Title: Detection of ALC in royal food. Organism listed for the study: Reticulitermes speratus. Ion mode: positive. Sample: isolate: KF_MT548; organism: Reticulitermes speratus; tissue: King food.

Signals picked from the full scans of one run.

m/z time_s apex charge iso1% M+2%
427.0749 7 4.3e5 - - -
205.0651 7 3.5e5 - - -
398.2412 9 4.8e7 1 17 -
217.1047 9 1.8e7 1 5 -
309.2036 9 1.6e7 1 8 -
177.0435 9 1.4e7 1 5 17
273.1672 9 1.4e7 1 7 -
175.0279 9 1.2e7 1 3 22
145.0173 9 7.8e6 - - -
193.0289 9 7.7e6 - - -
140.0683 9 7.4e6 - - -
365.1050 9 5.1e6 1 9 -
183.1356 9 4.2e6 - - -
203.0527 9 4.1e6 - - -
118.0866 9 4.1e6 - - -
201.0435 9 3.7e6 - - -
159.0503 9 3.7e6 1 9 9
204.1231 9 3.3e6 - - -
156.0422 9 2.5e6 - - -
163.0278 9 2.5e6 - - -
189.0524 9 2.3e6 - - -
235.0489 9 2.1e6 - - -
162.1125 9 2.0e6 - - -
195.0991 9 1.9e6 - - -
175.1189 9 1.7e6 - - -
155.0679 9 1.7e6 - - -
263.0889 9 1.6e6 - - -
299.1097 9 1.5e6 - - -
161.0659 9 1.4e6 - - -
149.0389 9 1.4e6 - - -
259.1515 9 1.4e6 - - -
172.0945 9 1.3e6 - - -
195.0444 9 1.3e6 - - -
266.1727 9 1.2e6 - - -
225.1095 9 1.2e6 - - -
156.0768 9 1.1e6 - - -
150.1125 9 1.1e6 - - -
209.1147 9 1.1e6 - - -
213.1098 9 1.1e6 - - -
163.0182 9 1.0e6 - - -
165.0702 9 1.0e6 - - -
132.1021 9 1.0e6 - - -
158.1539 9 9.9e5 - - -
191.0227 9 9.2e5 - - -
195.0178 9 8.4e5 - - -
196.9735 9 8.2e5 - - -
331.1512 9 7.9e5 - - -
143.0070 9 7.9e5 - - -
148.0604 9 7.1e5 - - -
548.3290 9 6.5e5 - - -
195.0629 9 6.3e5 - - -
201.0102 9 6.3e5 - - -
315.1777 9 6.2e5 - - -
247.1300 9 6.1e5 - - -
245.1357 9 6.0e5 - - -
103.0071 9 5.7e5 - - -
289.1618 9 5.7e5 - - -
251.1853 9 5.6e5 - - -
321.1310 9 5.6e5 - - -
325.1774 9 5.4e5 - - -
173.0753 9 5.3e5 - - -
226.1413 9 5.0e5 - - -
207.0992 9 5.0e5 - - -
207.0539 9 5.0e5 - - -
349.1830 9 5.0e5 - - -
449.3476 9 4.9e5 - - -
104.1074 9 4.8e5 - - -
189.0070 9 4.5e5 - - -
223.0939 9 4.3e5 - - -
121.0175 9 4.2e5 - - -
163.0545 9 3.9e5 - - -
333.1660 9 3.8e5 - - -
209.0784 9 3.6e5 - - -
134.9871 9 3.5e5 - - -
134.1178 9 3.4e5 - - -
139.0368 9 3.3e5 - - -
237.0549 9 3.3e5 - - -
195.1103 9 3.2e5 - - -
235.0752 9 3.2e5 - - -
103.9785 9 3.0e5 - - -
167.9237 9 2.9e5 - - -
215.1255 11 8.7e7 1 8 -
173.0787 11 7.4e7 1 5 -
135.0030 11 1.4e7 1 5 -
167.1044 11 1.4e7 1 7 -
143.0017 11 1.2e7 - - -
376.2593 11 7.6e6 1 16 -
239.1618 11 5.6e6 1 8 -
157.0836 11 5.3e6 - - -
175.0183 11 4.8e6 - - -
185.1149 11 4.7e6 - - -
184.0282 11 4.3e6 - - -
213.1462 11 3.4e6 - - -
151.0546 11 3.2e6 - - -
168.9232 11 3.2e6 - - -
203.0591 11 3.0e6 - - -
147.0233 11 3.0e6 - - -
414.2144 11 2.6e6 1 19 -
207.0445 11 2.6e6 - - -
165.0339 11 2.3e6 - - -
221.0600 11 2.1e6 - - -
227.1253 11 2.1e6 - - -
161.0122 11 2.0e6 - - -
231.0993 11 1.8e6 - - -
229.1409 11 1.8e6 - - -
245.0785 11 1.8e6 - - -
129.0525 11 1.8e6 - - -
271.1879 11 1.7e6 - - -
171.0995 11 1.7e6 - - -
134.0395 11 1.4e6 - - -
146.1176 11 1.2e6 - - -
217.0855 11 1.2e6 - - -
187.0941 11 1.2e6 - - -
231.1203 11 1.1e6 - - -
241.1772 11 1.1e6 - - -
205.0748 11 1.0e6 - - -
149.9529 11 1.0e6 - - -
202.1802 11 9.6e5 - - -
181.0837 11 9.5e5 - - -
116.0710 11 9.2e5 - - -
315.1566 11 8.8e5 - - -
139.0504 11 8.8e5 - - -
118.1230 11 8.6e5 - - -
305.1569 11 8.4e5 - - -
192.1595 11 8.3e5 - - -
154.9075 11 8.3e5 - - -
181.9791 11 8.1e5 - - -
211.0942 11 7.8e5 - - -
161.0389 11 7.7e5 - - -
212.1183 11 7.2e5 - - -
271.1513 11 7.1e5 - - -
190.0292 11 6.8e5 - - -
317.1720 11 6.7e5 - - -
197.0785 11 6.6e5 - - -
237.1461 11 6.5e5 - - -
205.0289 11 6.1e5 - - -
282.2037 11 5.7e5 - - -
250.1776 11 5.6e5 - - -
319.1512 11 5.2e5 - - -
151.9498 11 5.1e5 - - -
257.1358 11 5.0e5 - - -
277.1412 11 4.7e5 - - -
194.1154 11 4.7e5 - - -
130.0082 11 4.6e5 - - -
409.1618 11 4.5e5 - - -
219.0444 11 4.4e5 - - -
233.0785 11 4.3e5 - - -
349.1622 11 4.3e5 - - -
191.0495 11 4.2e5 - - -
179.0858 11 4.0e5 - - -
165.0888 11 3.9e5 - - -
117.0914 11 3.6e5 - - -
127.0242 11 3.3e5 - - -
281.1722 11 3.3e5 - - -
269.1359 11 3.1e5 - - -
185.9748 11 3.0e5 - - -
228.1959 11 3.0e5 - - -
149.0485 11 2.9e5 - - -
130.0865 11 2.6e5 - - -
244.1908 11 2.6e5 - - -
181.1014 11 2.5e5 - - -
145.0347 11 2.4e5 - - -
125.9866 12 9.6e6 - - -
158.0127 12 8.4e6 - - -
277.1797 12 4.0e6 1 8 -
186.0439 12 2.7e6 - - -
167.0131 12 1.6e6 - - -
301.1408 12 1.4e6 - - -
158.0031 12 1.3e6 - - -
142.0351 12 1.2e6 - - -
193.1435 12 1.1e6 - - -
200.0007 12 1.0e6 - - -
143.9969 12 9.8e5 - - -
148.0550 12 6.6e5 - - -
162.0343 12 6.4e5 - - -
289.1540 12 6.3e5 - - -
111.0237 12 5.9e5 - - -
188.2011 12 5.1e5 - - -
187.0816 12 4.8e5 - - -
130.0501 12 4.6e5 - - -
195.1227 12 4.2e5 - - -
182.0813 12 3.5e5 - - -
293.1732 12 2.9e5 - - -
348.9899 12 2.6e5 - - -
229.0319 14 3.0e6 - - -
182.9854 14 2.2e6 - - -
151.0965 14 1.2e6 - - -
195.0542 14 5.9e5 - - -
183.9759 14 4.3e5 - - -
413.2661 14 4.3e5 - - -
223.9291 14 4.1e5 - - -
242.9599 14 3.8e5 - - -
393.2859 16 3.8e6 1 16 -
192.9796 16 2.1e6 - - -
457.1580 16 1.1e6 - - -
184.9857 16 9.3e5 - - -
140.9618 16 3.7e5 - - -
164.9847 17 3.0e7 - - -
132.9585 17 1.8e7 - - -
173.9851 17 1.6e7 - - -
